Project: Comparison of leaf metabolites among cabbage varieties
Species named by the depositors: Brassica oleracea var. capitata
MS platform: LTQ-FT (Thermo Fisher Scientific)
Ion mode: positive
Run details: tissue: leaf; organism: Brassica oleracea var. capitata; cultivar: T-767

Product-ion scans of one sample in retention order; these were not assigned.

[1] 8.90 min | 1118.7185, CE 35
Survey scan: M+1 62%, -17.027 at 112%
(1100.9102,1000)

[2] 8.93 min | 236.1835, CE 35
(166.1009,1000), (151.1693,127), (221.2349,39), (176.0984,34), (159.1416,32)

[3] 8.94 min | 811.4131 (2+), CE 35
(736.5844,1000), (680.5007,311), (679.8204,247), (737.4658,188), (1164.5642,150), (788.5459,141), (722.6419,117), (666.0574,117), (1165.5641,114), (787.8584,89), (793.1812,69), (1221.5906,58), (1065.4635,57), (793.9977,50), (1222.6497,41), (1066.5889,39), (727.7670,38), (994.3770,37)

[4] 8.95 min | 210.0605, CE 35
(192.9038,1000), (174.9344,59)

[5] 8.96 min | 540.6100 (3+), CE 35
(736.4082,1000), (378.0013,410), (522.0093,345), (523.0945,302), (466.3821,285), (737.0362,244), (511.2787,216), (393.3078,170), (509.6422,167), (456.5018,159), (1092.7841,154), (808.7302,151), (469.5098,129), (512.2072,104), (407.2413,98), (437.9697,88), (582.7073,84), (558.3675,39)

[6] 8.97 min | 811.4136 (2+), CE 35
(736.9985,1000), (680.1307,735), (736.3105,554), (788.5723,230), (1165.5709,203), (666.3812,192), (722.7847,173), (1164.5144,158), (680.9184,138), (737.9488,101), (794.0864,89), (793.2658,89), (1166.5084,85), (1222.5896,85), (728.0233,81), (1221.5889,80), (787.8802,78), (1065.5082,58)

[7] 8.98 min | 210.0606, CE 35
(192.9219,1000), (174.9959,54)

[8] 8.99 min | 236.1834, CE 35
(166.1914,1000), (159.1385,61), (179.0845,28), (180.1575,26), (221.2121,21)

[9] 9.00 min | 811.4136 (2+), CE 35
(736.6444,1000), (680.1733,501), (737.4429,207), (788.1718,161), (1164.5377,152), (723.0397,101), (1165.6249,100), (665.8539,87), (794.1020,78), (1221.5000,70), (1065.5172,68), (681.0543,64), (793.1663,61), (1066.4697,59), (727.7613,58), (666.5242,54), (789.0461,53), (1222.5851,49)

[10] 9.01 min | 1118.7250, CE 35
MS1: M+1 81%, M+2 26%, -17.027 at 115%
(648.4680,1000)

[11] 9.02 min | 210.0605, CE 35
(192.9039,1000), (175.0928,53)

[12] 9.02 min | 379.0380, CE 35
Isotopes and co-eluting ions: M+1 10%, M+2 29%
(310.9282,1000), (309.9772,305)
